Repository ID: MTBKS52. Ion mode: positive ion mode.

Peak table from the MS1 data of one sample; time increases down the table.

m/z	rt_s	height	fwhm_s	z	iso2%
158.006	597	2.8e1	5	-	-
130.967	598	4.9e1	38	-	-
387.193	601	4.2e1	4	-	-
186.959	602	4.5e1	12	-	-
184.986	603	1.4e1	3	-	-
111.518	604	1.7e1	5	-	-
446.247	606	7.3e1	5	-	-
143.958	606	1.6e1	6	-	-
437.203	606	2.5e1	6	-	-
130.009	606	1.7e1	6	-	-
417.233	606	1.4e1	4	-	-
241.887	607	1.6e1	5	-	-
101.073	607	1.6e1	4	-	-
112.016	608	7.0e1	68	-	-
319.307	608	2.1e1	6	-	-
141.962	609	5.3e1	24	-	-
149.133	610	1.5e1	3	-	-
139.991	611	2.5e1	6	-	-
293.208	611	1.6e1	4	-	-
191.180	611	4.3e1	10	-	-
111.521	612	2.4e1	7	-	-
130.009	613	1.9e1	18	-	-
139.987	613	3.7e1	17	-	-
184.988	614	1.8e1	12	-	-
115.966	615	2.3e1	31	-	-
143.963	616	1.7e1	6	-	-
1032.536	616	2.0e1	4	-	-
360.309	617	7.9e1	11	-	-
332.281	617	1.6e1	4	-	-
151.100	617	1.4e1	5	-	-
337.237	617	7.5e1	9	-	-
381.260	617	4.8e1	6	-	-
347.308	617	1.6e1	5	-	-
735.290	618	1.7e1	4	-	-
109.103	618	1.5e1	4	-	-
390.321	618	6.6e1	5	-	-
135.117	618	5.4e1	6	1	-
767.272	618	1.4e1	6	-	-
336.261	619	4.7e1	4	-	-
568.234	619	3.1e1	5	-	-
730.784	619	2.6e1	4	-	-
570.254	619	2.1e1	6	-	-
571.233	620	5.2e1	7	-	-
1070.970	620	1.8e1	4	-	-
1375.720	620	6.3e1	4	-	-
1042.506	620	6.2e1	3	2	-
733.283	620	5.7e1	6	-	-
722.428	620	5.4e1	4	-	-
243.211	620	4.9e1	6	-	-
1376.700	620	4.6e1	5	1	-
285.124	620	2.6e1	7	-	-
1069.447	620	1.7e1	4	-	-
616.304	620	1.4e1	3	-	-
569.230	621	4.4e1	4	-	-
715.314	621	4.1e1	7	-	-
1353.727	621	3.0e1	4	-	-
709.419	621	3.0e1	2	-	-
673.307	621	2.9e1	3	-	-
369.152	621	2.9e1	6	-	-
575.259	621	2.8e1	2	-	-
269.180	621	2.0e1	5	-	-
715.330	621	5.1e1	5	-	-
730.771	621	2.8e1	4	-	-
406.171	621	2.5e1	4	-	-
309.210	621	2.4e1	5	-	-
593.249	621	2.3e1	4	-	-
244.212	621	1.6e1	3	-	-
111.522	622	2.1e1	5	-	-
154.988	623	1.8e1	6	-	-
186.962	623	3.1e1	8	-	-
130.970	624	4.1e1	6	-	-
474.242	624	3.2e1	3	-	-
376.306	624	2.5e1	6	-	-
381.262	624	7.7e1	4	1	-
151.095	624	1.8e1	4	-	-
113.015	626	1.4e1	7	-	-
115.967	626	2.5e1	7	-	-
186.957	627	3.8e1	13	-	-
241.873	627	1.5e1	4	-	-
158.006	628	2.2e1	7	-	-
335.255	629	7.5e1	9	-	-
412.210	629	3.3e1	8	-	-
545.281	629	2.2e1	4	-	-
139.984	630	2.3e1	12	-	-
277.617	630	2.0e1	6	-	-
182.977	630	1.5e1	4	-	-
540.305	630	3.7e1	4	-	-
287.619	630	2.2e1	4	-	-
213.145	631	2.5e1	3	-	-
617.245	631	3.3e1	5	-	-
460.261	631	2.9e1	3	-	-
452.238	632	5.4e1	6	-	-
130.970	633	3.4e1	3	-	-
731.776	635	2.1e1	3	-	-
729.293	635	1.7e1	5	-	-
706.818	635	7.7e1	6	2	-
368.146	635	5.9e1	5	2	-
733.288	635	5.4e1	7	1	-
1043.004	635	4.2e1	6	2	-
569.232	635	3.8e1	5	-	-
1353.721	635	3.8e1	5	1	-
678.362	635	2.7e1	5	-	-
158.002	635	2.0e1	11	-	-
677.367	636	7.8e1	5	1	-
1370.762	636	4.4e1	5	1	-
1045.022	636	4.3e1	3	-	-
1407.642	636	3.1e1	3	-	-
593.245	636	2.9e1	5	-	-
229.139	636	1.4e1	7	-	-
715.322	636	4.6e1	4	-	-
366.146	636	4.5e1	6	-	-
293.214	636	3.6e1	5	-	-
309.210	636	3.1e1	4	-	-
779.299	636	2.1e1	5	-	-
715.332	637	5.6e1	3	-	-
673.302	637	2.7e1	4	-	-
275.198	637	2.3e1	4	-	-
285.121	637	2.1e1	4	-	-
617.263	637	1.9e1	6	-	-
568.230	637	1.8e1	7	-	-
286.119	637	2.5e1	4	-	-
668.343	637	2.1e1	4	-	-
358.160	637	1.8e1	5	-	-
479.300	638	1.4e1	3	-	-
101.069	638	1.3e1	8	-	-
577.274	638	5.7e1	3	1	-
468.306	638	4.7e1	6	-	-
648.202	638	1.9e1	3	-	-
337.271	638	1.5e1	4	-	-
469.303	638	1.5e1	6	-	-
664.782	638	1.3e1	4	-	-
309.201	639	2.0e1	2	-	-
432.213	640	2.6e1	4	-	-
458.264	641	3.4e1	4	-	-
186.963	642	3.6e1	12	-	-
115.969	642	2.3e1	5	-	-
275.200	643	6.9e1	3	-	-
141.962	643	4.9e1	4	-	-
169.984	643	1.5e1	6	-	-
452.240	644	5.7e1	5	-	-
412.204	644	3.2e1	5	-	-
158.000	644	2.1e1	7	-	-
113.968	645	4.9e1	3	-	-
154.991	645	2.0e1	6	-	-
492.270	645	7.6e1	3	1	-
1046.523	646	1.5e1	6	-	-
117.960	647	1.7e1	3	-	-
115.963	648	2.2e1	5	-	-
128.951	649	4.0e1	15	-	-
111.520	649	2.4e1	15	-	-
139.988	650	3.4e1	22	-	-
100.508	650	3.3e1	12	-	-
184.987	650	2.9e1	6	-	-
143.960	651	2.5e1	6	-	-
113.016	652	1.4e1	3	-	-
113.965	652	6.1e1	39	-	-
241.886	653	1.6e1	4	-	-
110.019	654	3.4e1	47	-	-
1016.525	654	2.1e1	8	-	-
158.007	654	2.1e1	5	-	-
112.517	654	1.6e1	10	-	-
169.978	654	1.5e1	4	-	-
111.521	656	2.0e1	4	-	-
130.968	656	3.0e1	33	-	-
128.952	657	3.0e1	10	-	-
140.994	657	1.5e1	5	-	-
141.960	658	4.9e1	22	-	-
158.001	658	2.0e1	10	-	-
553.417	659	3.9e1	4	1	-
259.203	659	2.5e1	4	-	-
645.365	659	2.1e1	4	-	-
113.013	659	1.5e1	13	-	-
331.137	660	4.8e1	5	-	-
351.150	660	4.5e1	3	-	-
595.286	660	3.0e1	4	-	-
348.139	660	5.6e1	4	-	-
143.960	660	1.8e1	8	-	-
333.141	661	4.7e1	4	-	-
141.963	662	5.4e1	8	-	-
115.962	663	2.3e1	4	-	-
1016.521	663	1.9e1	4	-	-
432.889	663	3.2e1	5	-	-
115.968	663	2.5e1	6	-	-
111.984	664	1.8e1	9	-	-
139.987	664	4.0e1	12	-	-
110.016	664	3.0e1	7	-	-
158.006	664	1.9e1	9	-	-
355.284	665	5.1e1	6	-	-
661.372	665	3.6e1	4	-	-
499.332	665	3.1e1	3	-	-
368.156	665	2.6e1	4	-	-
696.407	665	4.3e1	6	-	-
184.988	665	2.3e1	6	-	-
367.151	665	1.7e1	3	-	-
263.240	666	3.0e1	4	-	-
702.374	667	2.6e1	3	-	-
701.357	668	5.4e1	4	-	-
154.996	668	2.1e1	6	-	-
543.198	668	2.1e1	7	-	-
253.059	668	1.5e1	4	-	-
260.205	668	1.4e1	4	-	-
307.196	669	2.9e1	3	-	-
1065.434	669	2.7e1	4	-	-
991.494	669	2.6e1	5	-	-
281.088	669	2.1e1	9	-	-
241.194	669	2.0e1	6	-	-
1066.413	669	1.9e1	5	-	-
533.727	669	1.5e1	3	-	-
335.255	669	5.1e1	6	-	-
1063.425	669	4.2e1	6	-	-
259.205	669	4.1e1	6	-	-
560.166	669	3.6e1	4	-	-
413.208	669	1.4e1	5	-	-
561.170	670	7.1e1	5	-	-
300.983	670	3.9e1	4	-	-
128.955	670	2.8e1	4	-	-
563.176	670	2.6e1	4	-	-
532.208	670	2.4e1	4	-	-
140.995	670	1.5e1	5	-	-
559.170	670	7.3e1	8	-	-
461.198	670	1.9e1	4	-	-
112.518	670	1.9e1	5	-	-
494.330	671	2.8e1	5	-	-
983.547	672	6.3e1	3	-	-
410.186	672	2.5e1	5	-	-
460.280	672	2.3e1	4	-	-
500.266	673	3.4e1	5	-	-
410.197	673	2.5e1	5	-	-
955.570	673	7.3e1	4	1	-
291.193	673	2.9e1	6	-	-
143.962	673	1.9e1	6	-	-
352.149	673	1.3e1	4	-	-
955.559	674	6.9e1	5	-	-
534.212	674	3.5e1	5	-	-
111.520	674	2.3e1	18	-	-
1353.042	674	1.4e1	4	-	-
536.195	675	1.6e1	5	-	-
1092.551	675	1.9e1	3	-	-
1014.758	675	1.6e1	5	-	-
104.107	675	1.5e1	5	-	-
619.254	676	5.4e1	7	-	-
287.628	676	5.3e1	3	-	-
288.628	676	5.2e1	6	-	-
549.292	676	5.0e1	5	-	-
502.323	676	4.1e1	6	1	-
807.950	676	3.0e1	4	1	-
334.156	676	2.3e1	6	-	-
289.624	676	2.0e1	5	-	-
1050.531	676	1.7e1	5	-	-
548.290	676	7.1e1	5	-	-
546.792	676	5.9e1	6	1	-
1041.662	676	4.6e1	4	-	-
522.903	676	3.5e1	4	-	-
574.253	676	1.7e1	8	-	-
143.959	676	1.5e1	3	-	-
1051.520	676	1.5e1	3	-	-
547.302	677	7.0e1	4	-	-
1122.579	677	3.7e1	3	-	-
1120.575	677	2.1e1	6	-	-
112.515	677	1.8e1	9	-	-
1153.535	678	1.8e1	5	-	-
1152.502	678	2.5e1	7	-	-
1155.522	678	1.9e1	3	-	-
596.310	679	7.0e1	4	-	-
562.280	679	4.8e1	7	-	-
287.129	679	2.0e1	5	-	-
639.194	679	1.9e1	5	-	-
1151.530	679	2.9e1	5	-	-
158.002	679	1.9e1	7	-	-
1352.725	679	1.7e1	4	-	-
637.199	680	7.0e1	6	-	-
636.205	680	6.3e1	7	-	-
601.258	680	4.8e1	6	1	-
603.241	680	3.8e1	5	-	-
544.779	680	2.6e1	5	-	-
529.294	680	1.8e1	5	-	-
553.285	680	2.9e1	3	-	-
569.235	681	4.8e1	5	-	-
286.120	681	3.2e1	4	-	-
568.225	682	6.4e1	3	-	-
543.274	682	5.8e1	3	2	-
701.364	682	4.4e1	7	-	-
141.961	682	3.4e1	8	-	-
632.201	682	4.1e1	2	-	-
1037.569	682	2.0e1	6	-	-
610.224	682	1.6e1	5	-	-
540.296	682	1.4e1	4	-	-
245.227	682	1.4e1	4	-	-
355.284	683	5.9e1	4	-	-
158.962	683	5.7e1	17	-	-
1036.596	683	4.5e1	5	-	-
696.409	683	3.8e1	7	-	-
139.987	683	3.7e1	4	-	-
538.294	684	4.9e1	4	-	-
186.954	684	3.7e1	3	-	-
499.314	684	2.2e1	4	-	-
368.153	684	1.6e1	4	-	-
182.975	684	1.6e1	3	-	-
338.277	684	3.2e1	7	-	-
482.320	685	7.5e1	6	-	-
139.989	686	3.2e1	5	-	-
113.014	686	1.7e1	7	-	-
1026.515	686	2.0e1	4	-	-
115.965	687	2.2e1	19	-	-
532.205	688	2.1e1	5	-	-
491.170	688	1.5e1	4	-	-
139.987	688	2.8e1	9	-	-
1009.492	689	7.0e1	4	1	-
558.164	689	5.7e1	6	-	-
560.181	689	4.5e1	7	-	-
241.199	689	3.6e1	5	-	-
1063.421	689	2.6e1	3	-	-
533.220	689	2.4e1	3	-	-
370.158	689	2.1e1	4	-	-
472.145	689	1.9e1	5	-	-
112.516	689	1.5e1	5	-	-
266.610	689	1.3e1	4	-	-
229.050	689	4.4e1	6	-	-
500.274	689	3.2e1	4	-	-
155.009	689	2.7e1	5	-	-
211.034	689	1.5e1	4	-	-
259.207	690	7.7e1	5	-	-
1038.459	690	3.9e1	6	-	-
534.215	690	3.6e1	6	-	-
392.177	690	3.1e1	7	-	-
562.183	690	2.7e1	5	-	-
1037.459	690	2.5e1	3	-	-
546.183	690	1.7e1	3	-	-
1038.479	690	2.6e1	5	-	-
410.190	690	2.4e1	6	-	-
470.132	690	1.6e1	4	-	-
1013.522	691	5.5e1	4	-	-
563.185	691	3.2e1	3	-	-
141.956	691	2.8e1	5	-	-
525.274	691	1.7e1	4	-	-
471.244	691	5.9e1	6	-	-
508.281	691	5.2e1	5	-	-
1025.591	691	4.8e1	4	-	-
540.754	691	4.5e1	4	-	-
240.103	691	2.6e1	2	-	-
1031.478	691	1.6e1	6	-	-
566.344	691	1.6e1	4	-	-
520.874	692	3.4e1	3	-	-
548.296	692	6.7e1	5	2	-
1139.590	692	1.8e1	3	-	-
302.979	692	1.8e1	7	-	-
288.630	693	5.8e1	6	-	-
558.299	693	1.7e1	3	-	-
547.791	693	3.7e1	6	-	-
522.111	693	3.5e1	3	-	-
337.169	693	1.9e1	4	-	-
289.623	693	1.7e1	5	-	-
619.260	694	4.1e1	8	-	-
287.625	694	6.2e1	4	-	-
546.781	694	4.4e1	3	-	-
453.246	694	3.7e1	4	-	-
186.963	694	2.7e1	5	-	-
620.271	694	2.0e1	5	-	-
637.195	695	3.2e1	3	-	-
574.253	695	2.7e1	3	-	-
1087.572	695	2.3e1	5	-	-
575.255	695	1.6e1	3	-	-
572.239	695	2.6e1	4	-	-
1057.614	695	2.1e1	4	-	-
545.780	696	4.9e1	4	-	-
580.290	696	7.0e1	11	-	-
633.193	696	4.2e1	5	1	-
405.260	696	3.6e1	4	-	-
333.242	696	2.6e1	3	-	-
601.252	696	1.7e1	8	-	-
477.158	696	1.4e1	4	-	-
515.323	697	7.7e1	5	1	-
309.208	697	3.5e1	6	-	-
1149.515	697	3.4e1	3	-	-
801.926	697	3.1e1	3	-	-
596.303	697	2.9e1	5	-	-
286.118	697	3.6e1	3	-	-
1083.548	697	3.1e1	6	-	-
617.240	697	2.4e1	4	-	-
269.177	697	2.2e1	7	-	-
799.944	697	1.7e1	3	-	-
511.241	698	2.7e1	6	-	-
1046.651	698	2.5e1	4	-	-
184.994	698	2.2e1	3	-	-
311.026	698	2.9e1	8	-	-
480.287	698	1.9e1	4	-	-
498.311	699	3.3e1	2	-	-
336.259	699	2.8e1	3	-	-
101.071	700	1.4e1	5	-	-
111.979	700	1.3e1	6	-	-
130.966	700	2.3e1	14	-	-
143.961	701	2.4e1	3	-	-
651.212	702	4.1e1	5	-	-
653.224	702	3.9e1	6	-	-
115.962	703	2.0e1	4	-	-
655.220	703	1.8e1	4	-	-
652.230	703	1.6e1	3	-	-
619.275	703	5.9e1	2	-	-
158.004	704	2.2e1	8	-	-
154.993	705	1.6e1	6	-	-
